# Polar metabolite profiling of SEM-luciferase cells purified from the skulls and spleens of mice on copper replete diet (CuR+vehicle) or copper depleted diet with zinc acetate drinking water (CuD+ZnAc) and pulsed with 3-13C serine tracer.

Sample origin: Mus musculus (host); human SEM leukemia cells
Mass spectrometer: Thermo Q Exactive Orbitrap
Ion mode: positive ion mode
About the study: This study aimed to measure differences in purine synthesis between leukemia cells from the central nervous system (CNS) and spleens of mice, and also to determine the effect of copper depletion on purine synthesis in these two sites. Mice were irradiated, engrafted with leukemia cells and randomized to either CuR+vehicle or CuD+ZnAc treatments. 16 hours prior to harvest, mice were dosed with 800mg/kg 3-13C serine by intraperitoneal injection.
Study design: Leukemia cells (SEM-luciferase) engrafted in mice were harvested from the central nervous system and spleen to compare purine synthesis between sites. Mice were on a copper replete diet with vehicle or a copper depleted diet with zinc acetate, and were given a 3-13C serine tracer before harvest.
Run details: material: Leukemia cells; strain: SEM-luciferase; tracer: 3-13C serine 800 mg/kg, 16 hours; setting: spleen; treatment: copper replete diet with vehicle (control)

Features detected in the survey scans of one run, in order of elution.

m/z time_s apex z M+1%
431.359 965 4.2e5 - -
322.896 965 8.5e4 - -
461.181 965 7.6e4 - -
236.160 965 7.5e4 - -
226.104 965 7.1e4 - -
219.054 965 5.7e4 - -
378.151 965 5.4e4 - -
273.246 966 5.1e5 - -
119.085 966 2.7e5 - -
126.066 966 9.0e4 - -
191.052 966 6.7e4 - -
277.171 966 6.5e4 - -
176.055 966 6.1e4 - -
372.219 966 5.6e4 - -
274.157 966 5.1e4 - -
284.187 967 1.4e5 - -
330.250 967 1.2e5 - -
310.299 967 8.4e4 - -
284.212 967 7.3e4 - -
302.221 967 6.8e4 - -
282.270 967 6.7e4 - -
340.332 967 6.6e4 - -
123.057 967 6.6e4 - -
533.354 967 6.3e4 - -
196.169 967 6.0e4 - -
226.068 967 4.8e4 - -
256.148 968 9.0e4 - -
281.165 968 7.2e4 - -
144.101 968 6.8e4 - -
152.034 968 6.7e4 - -
162.091 968 6.2e4 - -
170.092 968 5.6e4 - -
70.065 968 5.5e4 - -
83.085 968 5.4e4 - -
155.117 968 5.2e4 - -
132.076 968 4.9e4 - -
208.095 969 8.2e4 - -
194.080 969 7.6e4 - -
256.257 969 7.5e4 - -
384.384 969 6.6e4 - -
506.224 969 5.2e4 - -
244.112 969 5.1e4 - -
217.188 971 1.1e5 - -
464.345 971 7.4e4 - -
114.127 971 7.1e4 - -
384.291 971 6.6e4 - -
254.102 971 6.5e4 - -
270.235 971 6.4e4 - -
214.105 971 6.3e4 - -
216.120 971 6.0e4 - -
88.021 971 5.7e4 - -
436.317 972 2.0e5 - -
339.248 972 1.9e5 - -
146.092 972 6.9e4 - -
358.184 972 5.9e4 - -
170.153 972 5.7e4 - -
709.902 973 1.5e5 - -
316.271 973 1.1e5 - -
184.096 973 8.1e4 - -
709.758 973 7.1e4 - -
181.158 973 5.6e4 - -
202.107 974 7.4e4 - -
224.089 974 7.3e4 - -
183.137 974 7.1e4 - -
358.279 974 6.0e4 - -
226.141 975 7.4e4 - -
240.118 975 6.1e4 - -
357.131 975 4.7e4 - -
119.085 977 2.3e5 - -
397.357 977 8.5e4 - -
272.214 977 8.2e4 - -
238.103 977 6.4e4 - -
289.239 978 2.7e5 - -
415.367 978 1.1e5 - -
274.249 978 9.9e4 - -
172.115 978 7.5e4 - -
201.167 978 6.7e4 - -
227.125 978 6.3e4 - -
70.065 978 6.3e4 - -
173.164 978 6.0e4 - -
195.137 978 5.8e4 - -
252.117 978 5.7e4 - -
224.161 978 5.7e4 - -
121.101 978 5.5e4 - -
181.060 978 4.9e4 - -
151.075 978 4.9e4 - -
324.203 979 3.5e5 - -
296.034 979 2.9e5 - -
118.081 979 1.1e5 - -
186.112 979 1.0e5 - -
399.373 979 1.0e5 - -
257.216 979 9.1e4 - -
247.160 979 8.0e4 - -
337.315 979 7.9e4 - -
344.300 979 7.8e4 - -
245.217 979 7.4e4 - -
200.091 979 7.1e4 - -
145.985 979 6.9e4 - -
147.080 979 6.3e4 - -
236.124 979 6.0e4 - -
197.153 979 5.9e4 - -
193.121 979 5.7e4 - -
383.380 980 2.2e5 - -
710.188 980 1.3e5 - -
238.085 980 9.0e4 - -
143.081 980 7.4e4 - -
163.147 980 6.3e4 - -
183.101 980 6.1e4 - -
155.117 980 5.9e4 - -
176.102 981 7.7e4 - -
191.052 981 5.8e4 - -
709.758 982 9.5e4 - -
268.147 984 7.4e4 - -
139.075 984 7.1e4 - -
182.117 984 6.6e4 - -
150.091 984 5.4e4 - -
350.289 985 7.2e4 - -
182.077 985 7.2e4 - -
258.199 985 7.0e4 - -
188.091 985 5.9e4 - -
489.332 985 5.7e4 - -
115.086 985 5.5e4 - -
340.332 985 5.3e4 - -
299.150 985 5.3e4 - -
472.311 986 7.4e4 - -
300.205 986 6.7e4 - -
242.134 986 5.9e4 - -
240.138 986 4.9e4 - -
196.169 987 5.6e4 - -
310.299 988 6.5e4 - -
167.106 988 5.9e4 - -
316.198 988 5.8e4 - -
384.291 988 5.8e4 - -
234.181 988 5.3e4 - -
213.110 988 4.9e4 - -
119.085 990 2.6e5 - -
340.196 990 1.1e5 - -
325.207 990 9.1e4 - -
297.231 990 6.8e4 - -
365.087 991 6.2e4 - -
201.167 991 6.2e4 - -
280.181 991 5.9e4 - -
278.202 991 5.8e4 - -
262.136 992 6.5e4 - -
210.074 993 7.9e4 - -
280.974 993 6.6e4 - -
710.330 993 5.7e4 - -
270.235 993 5.6e4 - -
123.116 994 7.6e4 - -
199.169 994 6.6e4 - -
202.107 994 6.2e4 - -
172.188 994 5.5e4 - -
380.318 994 5.5e4 - -
152.056 994 5.1e4 - -
121.101 994 4.9e4 - -
506.224 994 4.6e4 - -
178.086 995 5.3e4 - -
179.060 995 4.8e4 - -
400.865 998 5.5e4 - -
100.039 999 5.7e4 - -
99.055 999 4.8e4 - -
307.256 1000 5.4e4 - -
147.080 1000 4.8e4 - -
160.133 1000 4.6e4 - -
166.097 1001 5.0e4 - -
207.122 1001 4.8e4 - -
452.855 1003 7.1e4 - -
201.167 1004 4.9e4 - -
284.860 1004 4.6e4 - -
166.064 1004 4.6e4 - -
195.076 1004 4.5e4 - -
252.117 1005 5.6e4 - -
172.169 1007 5.4e4 - -
118.091 1007 4.9e4 - -
119.085 1011 2.4e5 - -
709.902 1011 1.2e5 - -
257.216 1011 5.1e4 - -
150.091 1011 4.6e4 - -
97.076 1011 4.4e4 - -
162.091 1012 5.3e4 - -
461.181 1012 4.9e4 - -
188.091 1012 4.8e4 - -
200.091 1013 4.6e4 - -
287.243 1014 4.6e4 - -
366.281 1016 5.7e4 - -
256.148 1016 5.0e4 - -
141.050 1016 4.9e4 - -
89.071 1017 4.7e4 - -
151.086 1017 4.5e4 - -
214.982 1017 4.5e4 - -
393.926 1020 5.7e4 - -
204.085 1020 4.8e4 - -
226.141 1020 4.5e4 - -
533.354 1022 5.7e4 - -
95.060 1022 5.3e4 - -
183.101 1022 4.9e4 - -
307.256 1023 4.9e4 - -
284.860 1023 4.8e4 - -
206.065 1023 4.8e4 - -
181.033 1024 8.7e4 - -
282.123 1024 4.9e4 - -
179.034 1026 1.7e5 - -
239.023 1026 4.5e4 - -
164.102 1030 5.1e4 - -
73.084 1030 4.5e4 - -
184.096 1031 5.0e4 - -
435.194 1032 5.3e4 - -
421.313 1035 5.0e4 - -
238.103 1035 4.5e4 - -
353.308 1038 4.8e4 - -
188.091 1039 4.6e4 - -
142.049 1041 5.3e4 - -
